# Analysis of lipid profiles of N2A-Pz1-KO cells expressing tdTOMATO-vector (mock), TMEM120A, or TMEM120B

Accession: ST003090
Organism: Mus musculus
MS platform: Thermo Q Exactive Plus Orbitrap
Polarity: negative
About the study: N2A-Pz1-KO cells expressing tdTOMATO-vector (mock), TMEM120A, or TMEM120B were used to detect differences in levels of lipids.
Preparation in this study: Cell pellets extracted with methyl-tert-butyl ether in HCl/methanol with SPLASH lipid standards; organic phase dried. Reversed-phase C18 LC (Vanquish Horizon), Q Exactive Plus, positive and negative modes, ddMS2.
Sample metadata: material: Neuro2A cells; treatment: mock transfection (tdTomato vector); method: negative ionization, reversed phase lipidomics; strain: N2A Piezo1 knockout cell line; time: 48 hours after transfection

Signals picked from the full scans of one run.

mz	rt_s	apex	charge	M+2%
908.677	875	8.9e4	-	-
461.015	875	5.8e4	-	-
1037.782	875	4.6e4	-	-
644.589	875	4.4e4	-	-
656.510	875	3.0e5	1	-
715.553	875	2.7e5	-	-
706.627	875	2.3e5	-	-
655.507	875	2.3e5	-	-
700.518	875	1.6e5	-	-
916.665	875	1.5e5	1	-
810.618	875	9.0e4	-	-
467.303	875	5.0e4	-	-
786.531	875	4.6e4	-	-
846.662	876	3.0e5	1	-
782.609	876	2.5e5	-	-
849.625	876	2.0e5	-	-
682.528	876	1.7e5	-	-
896.678	876	1.0e5	-	-
950.690	876	8.6e4	1	-
705.559	876	2.7e5	-	-
741.568	876	1.4e5	1	-
726.533	876	6.5e4	-	-
734.598	876	5.2e4	-	-
255.160	876	5.1e4	-	-
1027.798	876	4.1e4	-	-
763.612	877	7.6e4	1	-
874.082	877	4.3e4	-	-
723.559	877	2.3e5	1	-
837.638	877	1.6e5	1	-
641.536	877	1.0e5	-	-
683.531	877	9.9e4	-	-
765.570	877	9.2e4	-	-
817.646	877	4.1e4	-	-
888.673	878	1.8e5	1	-
927.610	878	1.7e5	-	-
667.608	878	1.3e5	-	-
747.559	878	1.0e5	-	-
1046.573	878	8.3e4	-	-
657.503	878	6.6e4	-	-
468.247	878	4.6e4	-	-
243.179	878	4.4e4	-	-
315.229	878	4.2e4	-	-
942.682	879	2.0e5	1	-
706.528	879	1.6e5	-	-
863.687	879	1.1e5	-	-
654.578	879	1.1e5	-	-
768.674	879	9.4e4	-	-
680.513	879	7.8e4	-	-
864.656	879	7.4e4	-	-
722.563	879	6.8e4	-	-
897.681	879	6.4e4	-	-
668.575	879	6.1e4	-	-
269.088	879	4.9e4	-	-
848.620	879	2.7e5	-	-
733.596	879	2.0e5	-	-
717.714	879	1.7e5	-	-
410.408	879	1.2e5	-	-
850.668	879	9.2e4	-	-
695.596	879	9.0e4	-	-
841.617	879	9.0e4	-	-
789.624	879	7.6e4	-	-
825.623	879	6.7e4	-	-
930.584	879	5.3e4	-	-
698.632	879	4.9e4	-	-
1003.560	879	4.4e4	-	-
1028.607	880	3.1e5	-	-
955.714	880	2.8e5	-	-
669.579	880	9.2e4	-	-
915.691	880	8.4e4	-	-
691.553	880	6.5e4	-	-
957.720	880	6.1e4	-	-
836.548	880	5.4e4	-	-
911.696	880	5.1e4	-	-
933.726	880	5.0e4	-	-
1030.579	880	2.1e5	-	-
652.608	880	1.6e5	1	38
878.678	880	1.3e5	-	-
679.510	880	1.3e5	-	-
508.518	880	1.2e5	-	-
1044.602	880	1.1e5	-	-
567.556	880	9.7e4	-	-
739.611	880	8.1e4	-	-
745.612	880	6.0e4	-	-
1089.621	880	5.3e4	-	-
241.145	880	4.8e4	-	-
667.552	881	2.0e5	-	-
596.563	881	1.7e5	1	-
922.693	881	1.3e5	1	-
345.282	881	1.3e5	-	-
435.421	881	9.0e4	-	-
598.587	881	8.4e4	-	-
928.611	881	7.6e4	-	-
866.630	881	6.3e4	-	-
217.003	881	6.2e4	-	-
707.531	881	5.3e4	-	-
598.553	881	3.1e5	1	-
849.665	881	1.8e5	-	-
840.614	881	1.6e5	-	-
824.620	881	1.5e5	-	-
876.717	881	1.4e5	-	-
836.636	881	1.2e5	-	-
317.250	881	1.2e5	-	-
914.688	881	1.1e5	-	-
565.520	881	1.0e5	1	-
1127.598	881	8.1e4	1	-
932.720	881	8.1e4	-	-
969.757	881	7.8e4	-	-
658.597	881	6.9e4	-	-
766.572	881	5.9e4	-	-
566.552	882	2.7e5	-	-
1043.599	882	2.1e5	-	-
935.724	882	1.8e5	-	-
936.728	882	1.8e5	1	-
611.526	882	1.7e5	-	-
581.562	882	1.2e5	-	-
1029.611	882	1.2e5	-	-
742.657	882	1.2e5	1	-
685.966	882	1.1e5	-	-
486.898	882	9.6e4	-	-
432.868	882	9.5e4	-	-
821.611	882	7.5e4	-	-
539.504	882	5.9e4	-	-
851.663	882	5.3e4	-	-
760.516	882	5.0e4	-	-
507.514	882	3.2e5	-	-
958.677	882	5.9e4	-	-
338.239	882	5.0e4	-	-
887.697	883	2.1e5	-	-
488.895	883	1.8e5	-	-
956.717	883	1.5e5	-	-
863.653	883	1.5e5	-	-
657.594	883	1.5e5	-	-
899.725	883	1.2e5	1	-
571.534	883	1.1e5	-	-
962.747	883	7.8e4	-	-
910.693	883	7.1e4	-	-
738.662	883	5.8e4	-	-
701.514	883	5.6e4	-	-
289.031	883	4.8e4	-	-
315.254	883	4.7e4	-	-
729.568	883	3.0e5	-	-
742.635	883	2.2e5	-	-
718.717	883	9.0e4	-	-
612.529	883	8.6e4	-	-
687.558	883	5.7e4	-	-
938.688	883	5.1e4	-	-
812.619	883	4.1e4	-	-
985.696	884	1.3e5	1	-
1039.797	884	4.6e4	-	-
684.600	884	3.2e5	1	-
880.684	884	1.3e5	-	-
565.439	884	8.5e4	-	-
835.620	884	6.0e4	-	-
325.311	884	4.5e4	-	-
428.874	885	2.4e5	-	-
621.594	885	1.9e5	1	-
905.697	885	1.4e5	-	-
879.648	885	1.1e5	-	-
668.555	885	9.3e4	-	-
620.599	885	7.1e4	-	-
932.680	885	5.6e4	-	-
509.494	885	5.0e4	-	-
786.631	885	1.0e5	-	-
691.566	885	7.0e4	-	-
991.724	885	6.6e4	-	-
976.704	885	5.0e4	-	-
201.113	885	4.2e4	-	-
965.708	886	1.0e5	1	-
621.474	886	8.3e4	-	-
732.632	886	4.8e4	-	-
524.468	886	2.7e5	1	-
685.465	886	1.3e5	-	-
789.772	886	1.2e5	-	-
622.578	886	6.9e4	-	-
425.427	886	6.5e4	-	-
778.615	886	5.6e4	-	-
782.690	886	4.1e4	-	-
905.663	887	2.4e5	-	-
984.692	887	2.1e5	-	-
827.638	887	1.8e5	-	-
693.569	887	1.7e5	1	-
707.575	887	1.7e5	-	-
657.547	887	1.6e5	-	-
878.644	887	1.3e5	-	-
646.616	887	1.3e5	1	-
711.981	887	9.7e4	-	-
568.495	887	9.6e4	-	-
953.710	887	9.6e4	-	-
690.642	887	8.0e4	-	-
659.575	887	6.8e4	-	-
881.687	887	5.9e4	-	-
634.508	887	4.9e4	-	-
989.644	887	4.2e4	-	-
1010.707	887	1.3e5	1	-
698.472	887	1.3e5	2	-
765.627	887	1.1e5	1	-
646.605	887	9.4e4	-	-
990.721	887	9.1e4	-	-
727.610	887	8.0e4	-	-
698.564	887	6.7e4	-	-
505.499	887	6.5e4	-	-
848.679	887	6.4e4	-	-
239.096	887	5.8e4	-	-
631.508	888	2.5e5	1	-
657.559	888	2.3e5	-	-
684.588	888	2.1e5	-	-
749.591	888	1.6e5	1	-
964.705	888	1.6e5	-	-
660.522	888	1.2e5	-	-
664.624	888	9.7e4	-	-
772.625	888	8.8e4	-	-
767.586	888	8.3e4	-	-
686.471	888	8.3e4	-	-
777.628	888	7.3e4	-	-
880.645	888	5.8e4	-	-
712.647	888	5.7e4	-	-
882.624	888	5.2e4	-	-
769.657	888	2.5e5	-	-
699.560	888	2.1e5	1	-
904.661	888	9.6e4	-	-
702.534	888	7.7e4	-	-
658.550	888	7.3e4	-	-
932.638	888	7.2e4	-	-
912.708	888	4.6e4	-	-
325.311	888	4.4e4	-	-
752.680	889	9.2e4	-	-
718.585	889	7.6e4	-	-
412.286	889	6.4e4	-	-
647.609	889	5.2e4	-	-
327.180	889	5.0e4	-	-
822.580	889	4.5e4	-	-
726.578	889	1.3e5	-	-
685.548	889	1.1e5	-	-
711.480	889	1.1e5	-	-
633.504	889	9.3e4	-	-
887.725	889	9.3e4	-	-
790.776	889	7.1e4	-	-
724.579	889	6.8e4	-	-
505.423	889	5.3e4	-	-
979.724	889	4.8e4	-	-
613.541	889	4.6e4	-	-
755.607	890	2.7e5	1	-
717.568	890	1.7e5	1	-
259.999	890	1.5e5	-	-
952.707	890	1.5e5	-	-
726.662	890	1.2e5	-	-
732.652	890	1.1e5	1	-
681.526	890	9.4e4	-	-
724.647	890	7.9e4	-	-
468.247	890	7.0e4	-	-
756.674	890	4.8e4	-	-
826.635	890	3.3e5	-	-
741.626	890	2.8e5	-	-
519.514	890	1.6e5	-	-
685.592	890	1.3e5	-	-
636.593	890	5.9e4	-	-
241.145	890	4.6e4	-	-
708.544	891	8.0e4	-	-
753.683	891	5.5e4	-	-
859.666	891	4.9e4	-	-
699.982	892	3.4e5	-	-
589.497	892	5.5e4	-	-
684.544	892	2.6e5	-	-
760.626	892	2.1e5	1	-
1117.652	892	1.8e5	-	-
639.630	892	1.7e5	1	-
958.618	892	1.6e5	1	-
1075.610	892	1.4e5	-	-
659.519	892	1.1e5	-	-
1058.643	892	1.1e5	-	-
269.212	892	9.6e4	-	-
931.679	892	9.2e4	-	-
727.666	892	7.0e4	-	-
877.655	892	5.2e4	-	-
289.032	892	4.7e4	-	-
754.578	892	4.6e4	-	-
725.575	893	2.1e5	-	-
697.611	893	2.0e5	1	-
312.291	893	1.9e5	-	-
1041.620	893	7.3e4	-	-
315.229	893	5.7e4	-	-
898.657	893	4.2e4	-	-
657.523	893	3.3e5	-	-
658.526	893	2.6e5	-	-
743.584	893	2.2e5	1	-
1031.591	893	1.8e5	1	-
1158.603	893	1.1e5	-	-
997.787	893	8.1e4	-	-
615.513	893	6.9e4	-	-
978.721	893	6.6e4	-	-
476.455	893	6.6e4	-	-
944.698	893	5.8e4	-	-
796.706	893	5.2e4	-	-
267.144	893	5.0e4	-	-
1134.324	893	4.9e4	-	-
1155.628	894	3.3e5	1	24
1074.607	894	2.2e5	-	-
760.348	894	1.2e5	1	-
820.608	894	9.2e4	-	-
995.615	894	8.8e4	1	-
700.325	894	7.6e4	-	-
293.179	894	7.1e4	-	-
876.652	894	6.6e4	-	-
971.717	894	4.8e4	-	-
1017.658	894	4.6e4	-	-
225.150	894	4.6e4	-	-
713.573	894	6.7e4	-	-
211.134	894	6.0e4	-	-
756.654	894	5.6e4	-	-
924.708	894	5.4e4	-	-
719.585	894	4.8e4	-	-
916.704	895	2.1e5	1	-
954.721	895	1.9e5	-	-
475.452	895	1.6e5	-	-
769.601	895	1.0e5	-	-
1118.655	895	9.2e4	-	-
520.518	895	6.7e4	-	-
864.666	895	6.5e4	-	-
665.572	895	6.0e4	-	-
467.303	895	4.5e4	-	-
957.649	895	1.3e5	-	-
720.652	895	1.3e5	-	-
670.591	895	1.1e5	-	-
710.559	895	1.1e5	1	-
429.051	895	9.5e4	-	-
865.669	895	9.3e4	-	-
942.721	895	8.6e4	1	-
970.713	895	6.9e4	-	-
950.726	895	6.4e4	-	-
901.740	895	6.3e4	-	-
656.598	895	6.3e4	-	-
1033.589	895	6.1e4	-	-
241.020	896	1.8e5	-	-
914.724	896	1.6e5	-	-
759.762	896	1.6e5	1	-
683.541	896	1.3e5	-	-
686.974	896	7.8e4	-	-
891.685	896	7.0e4	-	-
286.000	896	5.7e4	-	-
343.285	896	4.5e4	-	-
595.587	896	2.1e5	-	-
610.598	896	1.7e5	-	-
601.562	896	1.5e5	-	-
812.656	896	1.1e5	1	-
986.708	896	9.1e4	-	-
1148.841	896	8.7e4	-	-
597.557	896	8.1e4	-	-
667.635	896	5.7e4	-	-
689.574	896	5.7e4	-	-
706.989	896	5.0e4	-	-
547.545	896	4.1e4	-	-
437.436	897	2.1e5	1	-
695.584	897	1.2e5	-	-
853.656	897	9.6e4	-	-
890.688	897	6.8e4	-	-
770.690	897	6.3e4	-	-
412.286	897	6.2e4	-	-
848.867	897	4.8e4	-	-
709.591	897	2.0e5	-	-
1135.331	897	1.0e5	2	-
537.552	897	8.6e4	-	-
724.487	897	7.5e4	-	-
669.567	897	6.0e4	-	-
967.724	897	5.9e4	-	-
687.479	897	5.5e4	-	-
313.078	897	5.5e4	-	-
881.330	897	4.9e4	3	-
623.116	897	4.2e4	-	-
725.495	898	2.0e5	-	-
830.656	898	1.1e5	-	-
463.452	898	1.3e5	-	-
648.621	898	1.2e5	-	-
625.596	898	7.9e4	-	-
751.594	898	6.9e4	-	-
723.572	898	5.6e4	-	-
567.536	898	5.5e4	-	-
1161.849	898	5.3e4	-	-
316.907	898	5.0e4	-	-
803.824	898	4.6e4	-	-
696.588	898	4.6e4	-	-
686.604	899	3.0e5	-	-
1012.723	899	2.6e5	-	-
847.864	899	7.8e4	-	-
724.989	899	7.3e4	-	-
431.048	899	7.2e4	-	-
477.027	899	5.4e4	-	-
596.591	899	4.8e4	-	-
791.566	899	4.6e4	-	-
739.004	899	4.5e4	-	-
906.710	899	2.3e5	-	-
640.560	899	1.3e5	-	-
648.631	899	1.2e5	-	-
1148.339	899	8.9e4	-	-
721.655	899	8.7e4	-	-
915.728	899	8.7e4	-	-
880.660	899	8.6e4	1	-
808.615	899	6.4e4	-	-
987.711	899	5.5e4	-	-
721.599	899	4.3e4	-	-
819.830	900	1.0e5	1	-
